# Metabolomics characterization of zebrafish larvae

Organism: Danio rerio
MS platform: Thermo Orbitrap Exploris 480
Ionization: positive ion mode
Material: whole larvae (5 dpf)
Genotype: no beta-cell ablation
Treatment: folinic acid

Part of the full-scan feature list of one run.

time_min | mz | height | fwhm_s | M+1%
2.90 | 363.268 | 1.5e5 | 4 | -
2.90 | 621.395 | 1.5e5 | 6 | -
2.90 | 395.295 | 1.5e5 | 5 | -
2.90 | 304.300 | 1.4e5 | 5 | -
2.90 | 320.106 | 1.2e5 | 5 | -
2.90 | 230.140 | 9.9e4 | 6 | -
2.91 | 393.152 | 2.0e5 | 4 | -
2.91 | 465.286 | 1.6e5 | 5 | -
2.91 | 862.561 | 1.2e5 | 12 | -
2.91 | 346.310 | 9.9e4 | 4 | -
2.91 | 100.076 | 8.2e4 | 7 | -
2.91 | 138.055 | 8.1e4 | 4 | -
2.92 | 839.561 | 5.8e5 | 37 | -
2.92 | 317.305 | 5.4e5 | 10 | 19
2.92 | 162.055 | 3.2e5 | 10 | -
2.92 | 197.092 | 2.7e5 | 14 | -
2.92 | 165.051 | 2.0e5 | 14 | -
2.92 | 324.130 | 1.7e5 | 6 | -
2.92 | 653.548 | 1.5e5 | 30 | 47
2.92 | 401.262 | 1.4e5 | 4 | -
2.92 | 423.275 | 1.3e5 | 5 | -
2.92 | 310.130 | 1.3e5 | 11 | -
2.92 | 394.233 | 1.2e5 | 3 | -
2.92 | 577.370 | 1.1e5 | 6 | -
2.92 | 489.315 | 1.0e5 | 5 | -
2.92 | 382.259 | 8.2e4 | 4 | -
2.92 | 330.228 | 8.0e4 | 3 | -
2.93 | 762.528 | 5.9e5 | 22 | 43
2.93 | 887.563 | 5.2e5 | 29 | -
2.93 | 421.259 | 2.8e5 | 6 | 34
2.93 | 432.134 | 2.5e5 | 3 | 24
2.93 | 696.438 | 1.8e5 | 5 | -
2.93 | 443.273 | 1.7e5 | 6 | 46
2.93 | 379.249 | 1.4e5 | 5 | -
2.93 | 467.302 | 1.3e5 | 5 | -
2.93 | 226.129 | 1.2e5 | 17 | -
2.93 | 277.158 | 9.5e4 | 3 | -
2.93 | 244.191 | 9.2e4 | 6 | -
2.93 | 858.525 | 8.6e4 | 11 | 74
2.93 | 806.694 | 8.2e4 | 3 | -
2.95 | 608.386 | 3.3e5 | 7 | 29
2.95 | 652.412 | 2.4e5 | 5 | 32
2.95 | 330.337 | 2.3e5 | 5 | 22
2.95 | 245.186 | 1.5e5 | 4 | -
2.95 | 780.459 | 1.3e5 | 5 | -
2.95 | 310.311 | 1.3e5 | 18 | -
2.95 | 364.142 | 8.1e4 | 10 | -
2.95 | 546.488 | 8.0e4 | 27 | -
2.96 | 564.359 | 4.2e5 | 8 | 29
2.96 | 692.407 | 2.5e5 | 9 | 38
2.96 | 399.246 | 2.3e5 | 5 | 46
2.96 | 334.332 | 2.2e5 | 17 | -
2.96 | 736.432 | 1.7e5 | 6 | 37
2.96 | 191.091 | 1.4e5 | 18 | -
2.96 | 238.094 | 1.3e5 | 20 | -
2.96 | 377.233 | 1.2e5 | 8 | 67
2.97 | 334.059 | 1.3e5 | 23 | -
2.97 | 89.107 | 8.5e4 | 26 | -
2.97 | 383.331 | 8.0e4 | 10 | -
2.98 | 648.380 | 2.6e5 | 8 | 42
2.98 | 202.144 | 9.0e4 | 21 | -
2.99 | 316.212 | 3.4e5 | 5 | 15
2.99 | 604.355 | 2.8e5 | 16 | 37
3.00 | 184.133 | 1.0e5 | 20 | -
3.01 | 476.307 | 6.4e5 | 17 | 25
3.01 | 788.544 | 2.7e5 | 23 | 52
3.01 | 790.520 | 2.3e5 | 15 | 57
3.01 | 263.142 | 1.7e5 | 4 | -
3.01 | 851.563 | 1.5e5 | 23 | -
3.01 | 336.326 | 1.1e5 | 14 | -
3.01 | 552.294 | 1.0e5 | 8 | 37
3.01 | 72.081 | 9.7e4 | 39 | -
3.01 | 321.156 | 9.2e4 | 6 | -
3.03 | 603.535 | 2.9e5 | 22 | -
3.03 | 863.565 | 1.4e5 | 29 | -
3.03 | 97.040 | 1.4e5 | 51 | -
3.04 | 746.534 | 7.0e5 | 22 | 47
3.04 | 880.591 | 3.6e5 | 22 | -
3.04 | 560.328 | 2.8e5 | 18 | 27
3.04 | 816.538 | 2.7e5 | 14 | 54
3.05 | 850.559 | 3.0e5 | 21 | -
3.05 | 704.487 | 2.1e5 | 18 | -
3.05 | 855.580 | 1.4e5 | 22 | 31
3.05 | 277.138 | 1.2e5 | 20 | -
3.06 | 274.274 | 2.4e5 | 9 | 21
3.06 | 302.086 | 1.5e5 | 21 | -
3.09 | 678.471 | 2.9e5 | 22 | 44
3.09 | 516.302 | 2.0e5 | 48 | -
3.09 | 568.479 | 1.5e5 | 15 | 37
3.09 | 371.228 | 1.2e5 | 39 | -
3.09 | 612.505 | 9.9e4 | 15 | 32
3.09 | 844.548 | 8.0e4 | 16 | -
3.11 | 480.426 | 3.4e5 | 17 | 37
3.11 | 327.201 | 3.2e5 | 38 | 16
3.11 | 276.146 | 3.0e5 | 19 | -
3.11 | 371.101 | 1.7e5 | 17 | 30
3.11 | 631.194 | 1.4e5 | 17 | 47
3.11 | 604.538 | 1.2e5 | 19 | -
3.11 | 322.097 | 1.2e5 | 10 | -
3.11 | 387.112 | 9.6e4 | 16 | -
3.11 | 748.539 | 8.3e4 | 18 | -
3.12 | 524.452 | 2.1e5 | 16 | 38
3.12 | 881.595 | 2.1e5 | 22 | -
3.12 | 620.429 | 1.5e5 | 18 | -
3.12 | 472.275 | 1.4e5 | 45 | -
3.12 | 871.568 | 1.4e5 | 15 | -
3.12 | 705.490 | 9.0e4 | 18 | -
3.13 | 419.373 | 3.3e5 | 16 | 31
3.13 | 437.403 | 2.1e5 | 17 | 19
3.14 | 394.380 | 1.1e5 | 14 | -
3.15 | 85.076 | 6.7e5 | 3 | -
3.15 | 345.232 | 2.0e5 | 36 | -
3.16 | 346.234 | 1.2e5 | 10 | -
3.16 | 299.101 | 1.1e5 | 40 | -
3.19 | 436.400 | 7.4e5 | 17 | -
3.19 | 732.482 | 2.7e5 | 16 | 40
3.19 | 748.476 | 1.8e5 | 17 | 50
3.19 | 223.064 | 9.5e4 | 16 | -
3.20 | 628.195 | 7.8e5 | 17 | 60
3.20 | 283.175 | 7.2e5 | 35 | 14
3.20 | 190.064 | 3.7e5 | 25 | -
3.20 | 136.062 | 2.6e5 | 61 | -
3.20 | 870.564 | 2.3e5 | 17 | -
3.20 | 397.329 | 2.1e5 | 14 | -
3.20 | 629.546 | 1.4e5 | 32 | -
3.20 | 680.483 | 1.0e5 | 23 | 43
3.20 | 355.070 | 7.8e4 | 17 | -
3.21 | 420.405 | 2.6e5 | 14 | -
3.22 | 284.207 | 1.5e5 | 25 | -
3.23 | 776.546 | 9.3e4 | 21 | -
3.24 | 872.580 | 2.9e5 | 14 | -
3.24 | 261.131 | 2.0e5 | 25 | -
3.24 | 282.117 | 1.7e5 | 37 | -
3.24 | 270.191 | 9.2e4 | 22 | -
3.24 | 349.183 | 8.4e4 | 26 | -
3.25 | 443.384 | 1.7e5 | 18 | -
3.25 | 252.109 | 1.1e5 | 49 | -
3.27 | 116.071 | 8.4e4 | 42 | -
3.28 | 864.575 | 6.8e5 | 26 | -
3.28 | 305.157 | 1.2e5 | 26 | -
3.28 | 195.113 | 8.7e4 | 17 | -
3.29 | 454.389 | 4.6e5 | 15 | 30
3.29 | 840.570 | 2.6e5 | 37 | 39
3.29 | 873.584 | 1.6e5 | 14 | 38
3.29 | 446.375 | 1.2e5 | 16 | -
3.29 | 622.444 | 1.1e5 | 14 | -
3.30 | 195.111 | 8.1e4 | 23 | -
3.31 | 240.181 | 5.0e5 | 22 | -
3.31 | 865.579 | 4.0e5 | 25 | -
3.31 | 132.102 | 1.4e5 | 42 | -
3.31 | 778.570 | 1.2e5 | 27 | -
3.31 | 638.439 | 8.3e4 | 17 | 44
3.32 | 89.071 | 1.1e5 | 19 | -
3.33 | 414.358 | 3.1e5 | 23 | -
3.33 | 213.153 | 1.3e5 | 24 | -
3.34 | 458.807 | 1.5e5 | 8 | -
3.36 | 830.557 | 2.1e5 | 18 | 48
3.36 | 177.112 | 1.9e5 | 27 | -
3.37 | 226.165 | 2.6e5 | 19 | 16
3.37 | 538.468 | 2.2e5 | 18 | 37
3.37 | 233.079 | 1.0e5 | 20 | -
3.38 | 794.595 | 1.9e5 | 22 | 51
3.38 | 762.492 | 1.7e5 | 12 | 53
3.38 | 495.445 | 1.1e5 | 20 | -
3.39 | 569.312 | 2.9e5 | 16 | -
3.39 | 459.309 | 1.3e5 | 6 | -
3.39 | 736.490 | 1.1e5 | 12 | 52
3.40 | 898.596 | 6.4e5 | 14 | 57
3.40 | 108.056 | 5.9e5 | 40 | -
3.40 | 856.547 | 1.9e5 | 13 | 58
3.40 | 777.511 | 1.4e5 | 11 | -
3.40 | 866.578 | 1.4e5 | 25 | -
3.40 | 428.249 | 8.4e4 | 39 | -
3.40 | 249.157 | 8.3e4 | 18 | -
3.41 | 216.087 | 4.1e5 | 19 | -
3.41 | 494.442 | 3.8e5 | 20 | -
3.41 | 664.456 | 2.0e5 | 20 | 41
3.41 | 442.389 | 1.5e5 | 11 | -
3.41 | 582.494 | 1.4e5 | 20 | -
3.41 | 203.139 | 9.2e4 | 18 | -
3.41 | 852.601 | 8.9e4 | 12 | -
3.42 | 228.179 | 3.7e5 | 29 | -
3.45 | 776.507 | 2.8e5 | 11 | -
3.45 | 621.311 | 2.7e5 | 17 | 38
3.45 | 434.392 | 2.3e5 | 18 | -
3.45 | 605.551 | 2.3e5 | 27 | -
3.45 | 706.506 | 1.1e5 | 37 | -
3.45 | 817.651 | 1.0e5 | 55 | -
3.46 | 569.812 | 2.0e5 | 14 | -
3.46 | 746.497 | 1.8e5 | 14 | 54
3.46 | 596.371 | 1.6e5 | 16 | 51
3.46 | 455.371 | 1.2e5 | 11 | 31
3.46 | 196.154 | 1.1e5 | 16 | -
3.47 | 173.078 | 5.6e5 | 18 | 7
3.48 | 89.060 | 3.8e5 | 19 | -
3.48 | 638.337 | 3.6e5 | 18 | 38
3.48 | 800.522 | 2.8e5 | 14 | 48
3.48 | 182.139 | 1.2e5 | 12 | -
3.48 | 666.369 | 8.4e4 | 15 | 42
3.49 | 133.086 | 1.8e5 | 24 | -
3.49 | 185.038 | 1.2e5 | 23 | -
3.49 | 666.470 | 9.6e4 | 16 | 48
3.50 | 571.359 | 6.3e5 | 18 | -
3.50 | 457.408 | 3.1e5 | 12 | 17
3.50 | 464.386 | 2.7e5 | 10 | -
3.50 | 194.057 | 1.6e5 | 32 | -
3.50 | 882.607 | 1.4e5 | 28 | 55
3.50 | 606.554 | 1.2e5 | 22 | -
3.50 | 372.311 | 1.1e5 | 10 | -
3.51 | 391.284 | 3.3e5 | 17 | -
3.51 | 598.387 | 2.0e5 | 10 | 40
3.51 | 482.421 | 1.1e5 | 14 | -
3.55 | 82.053 | 4.0e5 | 9 | -
3.55 | 184.073 | 3.4e5 | 18 | -
3.55 | 244.081 | 2.7e5 | 14 | -
3.55 | 590.322 | 2.3e5 | 18 | 39
3.55 | 148.039 | 1.9e5 | 41 | -
3.55 | 346.331 | 1.6e5 | 31 | -
3.55 | 149.023 | 1.5e5 | 7 | -
3.55 | 792.564 | 1.2e5 | 29 | -
3.56 | 480.345 | 7.8e5 | 10 | 25
3.56 | 190.097 | 5.8e5 | 32 | -
3.56 | 118.086 | 5.5e5 | 81 | -
3.56 | 572.371 | 2.8e5 | 15 | 30
3.56 | 406.389 | 1.9e5 | 35 | -
3.56 | 183.149 | 1.6e5 | 24 | -
3.56 | 318.181 | 1.4e5 | 20 | -
3.56 | 85.076 | 1.3e5 | 3 | -
3.56 | 112.051 | 1.3e5 | 9 | -
3.56 | 362.242 | 1.1e5 | 5 | -
3.56 | 101.071 | 1.1e5 | 6 | -
3.56 | 389.363 | 1.1e5 | 15 | -
3.56 | 313.076 | 1.0e5 | 43 | -
3.56 | 121.076 | 1.0e5 | 21 | -
3.56 | 392.288 | 9.7e4 | 12 | -
3.56 | 850.540 | 9.4e4 | 12 | -
3.56 | 452.422 | 9.2e4 | 16 | -
3.56 | 385.317 | 9.0e4 | 7 | -
3.56 | 267.157 | 8.3e4 | 12 | -
3.57 | 79.021 | 5.7e5 | 8 | -
3.57 | 640.536 | 8.7e4 | 30 | -
3.59 | 450.303 | 1.6e5 | 9 | -
3.61 | 675.676 | 7.4e5 | 9 | 51
3.61 | 364.100 | 1.5e5 | 33 | -
3.61 | 91.838 | 1.3e5 | 8 | -
3.61 | 94.729 | 1.3e5 | 12 | -
3.61 | 222.110 | 1.1e5 | 7 | -
3.61 | 383.400 | 9.9e4 | 3 | -
3.62 | 545.343 | 2.6e5 | 18 | -
3.62 | 596.509 | 1.1e5 | 20 | -
3.63 | 449.802 | 3.1e5 | 12 | 22
3.63 | 464.314 | 1.6e5 | 10 | -
3.64 | 590.381 | 2.2e5 | 9 | 36
3.64 | 224.103 | 1.5e5 | 20 | -
3.64 | 556.340 | 1.1e5 | 10 | -
3.65 | 784.491 | 3.9e5 | 15 | 49
3.65 | 528.309 | 1.9e5 | 16 | 40
3.65 | 850.595 | 1.3e5 | 14 | 74
3.65 | 412.793 | 1.2e5 | 8 | -
3.65 | 434.807 | 1.2e5 | 7 | 69
3.65 | 85.076 | 8.9e4 | 11 | -
3.66 | 544.339 | 7.9e5 | 18 | -
3.66 | 79.021 | 7.6e5 | 11 | -
3.66 | 546.355 | 4.2e5 | 19 | 34
3.66 | 221.092 | 2.1e5 | 12 | -
3.66 | 522.304 | 1.6e5 | 9 | -
3.66 | 408.791 | 1.6e5 | 9 | 57
3.66 | 421.799 | 1.5e5 | 7 | 70
3.66 | 91.838 | 1.3e5 | 8 | -
3.66 | 606.871 | 1.2e5 | 7 | -
3.66 | 534.356 | 1.2e5 | 10 | -
3.66 | 345.336 | 1.2e5 | 19 | -
3.66 | 321.315 | 1.1e5 | 9 | -
3.66 | 799.568 | 9.4e4 | 14 | -
3.66 | 425.801 | 9.0e4 | 12 | 60
3.66 | 91.950 | 8.0e4 | 14 | -
3.67 | 466.330 | 4.7e5 | 9 | 26
3.67 | 399.785 | 1.1e5 | 9 | 48
3.68 | 94.729 | 2.1e5 | 5 | -
3.70 | 536.371 | 5.9e5 | 9 | 28
3.70 | 452.314 | 1.6e5 | 9 | -
3.70 | 221.086 | 1.2e5 | 27 | -
3.70 | 178.086 | 8.4e4 | 20 | -
3.71 | 798.564 | 2.0e5 | 12 | -
3.71 | 188.103 | 2.0e5 | 25 | -
3.71 | 94.840 | 1.2e5 | 9 | -
3.71 | 822.561 | 8.9e4 | 11 | -
3.72 | 824.579 | 1.9e5 | 16 | 58
3.73 | 492.418 | 7.8e4 | 16 | -
3.74 | 552.483 | 1.4e5 | 27 | -
3.74 | 444.369 | 8.7e4 | 5 | -
3.75 | 519.326 | 1.9e5 | 15 | -
3.75 | 876.552 | 1.0e5 | 29 | -
3.75 | 790.523 | 9.3e4 | 15 | -
3.77 | 124.087 | 2.1e5 | 17 | -
3.77 | 509.379 | 1.1e5 | 9 | -
3.79 | 496.401 | 2.4e5 | 13 | -
3.79 | 94.840 | 2.0e5 | 5 | -
3.79 | 756.518 | 1.7e5 | 16 | -
3.79 | 97.620 | 9.1e4 | 15 | -
3.79 | 131.070 | 7.7e4 | 12 | -
3.81 | 548.335 | 1.4e5 | 22 | 38
3.82 | 518.323 | 7.8e5 | 17 | -
3.82 | 499.349 | 6.4e5 | 12 | -
3.82 | 553.406 | 5.6e5 | 11 | -
3.82 | 82.053 | 5.4e5 | 18 | -
3.82 | 508.457 | 4.7e5 | 28 | -
3.82 | 508.376 | 2.9e5 | 11 | -
3.82 | 497.362 | 2.4e5 | 6 | -
3.82 | 740.522 | 2.2e5 | 16 | -
3.82 | 494.359 | 2.0e5 | 13 | 29
3.82 | 574.317 | 2.0e5 | 11 | 49
3.82 | 478.330 | 1.7e5 | 11 | -
3.82 | 446.054 | 8.1e4 | 9 | -
3.83 | 338.050 | 1.7e5 | 16 | -
3.83 | 444.057 | 8.8e4 | 11 | -
3.83 | 336.053 | 8.3e4 | 14 | -
3.84 | 340.047 | 1.4e5 | 15 | -
3.84 | 285.047 | 1.0e5 | 11 | -
3.85 | 496.292 | 5.0e5 | 13 | -
3.85 | 506.324 | 2.1e5 | 14 | -
3.85 | 388.227 | 1.3e5 | 7 | 41
3.85 | 554.409 | 9.7e4 | 12 | -
3.86 | 708.496 | 1.2e5 | 6 | 57
3.86 | 741.527 | 9.1e4 | 17 | -
3.88 | 179.041 | 2.1e5 | 11 | -
3.88 | 177.043 | 1.9e5 | 15 | -
3.88 | 721.055 | 1.3e5 | 15 | -
3.88 | 481.348 | 8.3e4 | 11 | -
3.88 | 342.044 | 7.7e4 | 14 | -
3.89 | 510.391 | 3.3e5 | 7 | 31
3.89 | 484.436 | 2.5e5 | 17 | 34
3.89 | 707.076 | 2.1e5 | 13 | -
3.89 | 500.277 | 2.1e5 | 24 | -
3.89 | 502.292 | 1.2e5 | 7 | -
3.89 | 492.309 | 1.0e5 | 11 | -
3.89 | 841.557 | 1.0e5 | 26 | -
3.89 | 592.434 | 9.6e4 | 6 | -
3.89 | 287.044 | 8.1e4 | 14 | -
3.90 | 509.460 | 1.7e5 | 27 | -
3.90 | 874.074 | 1.4e5 | 3 | -
3.90 | 478.325 | 1.3e5 | 6 | -
3.90 | 484.365 | 1.1e5 | 9 | -
3.92 | 566.418 | 1.2e5 | 7 | -
3.93 | 345.087 | 7.1e5 | 8 | 17
3.93 | 170.118 | 6.3e5 | 17 | 10
3.93 | 478.293 | 4.5e5 | 9 | 26
3.93 | 580.434 | 4.4e5 | 7 | 24
3.93 | 504.307 | 4.2e5 | 7 | 24
3.93 | 188.128 | 4.1e5 | 16 | 11
3.93 | 341.305 | 2.7e5 | 7 | 27
3.93 | 212.092 | 2.7e5 | 7 | -
3.93 | 464.314 | 2.2e5 | 8 | 49
3.93 | 208.097 | 2.1e5 | 8 | -
3.93 | 182.081 | 2.0e5 | 9 | -
3.93 | 435.814 | 2.0e5 | 3 | 45
3.93 | 94.727 | 1.9e5 | 22 | -
3.93 | 236.092 | 1.8e5 | 6 | -
3.93 | 422.807 | 1.8e5 | 6 | 77
3.93 | 216.123 | 1.3e5 | 17 | -
3.93 | 313.274 | 1.2e5 | 8 | -
3.93 | 401.783 | 1.0e5 | 4 | -
3.93 | 94.952 | 1.0e5 | 20 | -
3.93 | 90.057 | 9.7e4 | 23 | -
3.93 | 501.280 | 9.1e4 | 11 | -
3.93 | 288.253 | 8.8e4 | 8 | -
3.93 | 253.076 | 8.2e4 | 18 | -
3.93 | 466.293 | 7.7e4 | 9 | -
3.94 | 222.084 | 1.6e5 | 28 | -
3.94 | 334.059 | 1.4e5 | 9 | -
3.94 | 424.145 | 1.0e5 | 9 | -
3.95 | 97.620 | 1.8e5 | 10 | -
3.97 | 169.043 | 7.1e5 | 22 | -
3.97 | 538.423 | 1.5e5 | 9 | -
3.97 | 297.081 | 1.4e5 | 24 | -
3.97 | 121.040 | 9.4e4 | 8 | -
3.98 | 168.065 | 6.8e5 | 16 | 11
3.98 | 139.050 | 5.1e5 | 10 | 8
3.98 | 94.841 | 4.7e5 | 21 | -
3.98 | 194.057 | 2.1e5 | 8 | -
3.98 | 476.275 | 1.2e5 | 8 | -
3.98 | 151.061 | 1.1e5 | 14 | -
3.98 | 385.318 | 1.1e5 | 5 | -
3.98 | 737.531 | 9.8e4 | 18 | -
3.98 | 464.431 | 9.4e4 | 18 | -
3.98 | 853.665 | 8.2e4 | 8 | -
3.99 | 223.096 | 4.9e5 | 16 | -
3.99 | 165.064 | 4.4e5 | 30 | -
3.99 | 358.113 | 3.0e5 | 37 | -
3.99 | 463.128 | 2.6e5 | 8 | 25
3.99 | 267.157 | 2.6e5 | 7 | -
3.99 | 150.055 | 2.5e5 | 17 | -
3.99 | 436.282 | 1.2e5 | 8 | -
4.00 | 175.090 | 1.6e5 | 134 | -
4.00 | 827.598 | 1.3e5 | 20 | -
4.00 | 196.103 | 1.0e5 | 16 | -
4.00 | 314.119 | 8.7e4 | 18 | -
4.01 | 101.071 | 4.3e5 | 3 | -
4.01 | 234.062 | 3.4e5 | 33 | 11
4.01 | 202.180 | 1.8e5 | 31 | -
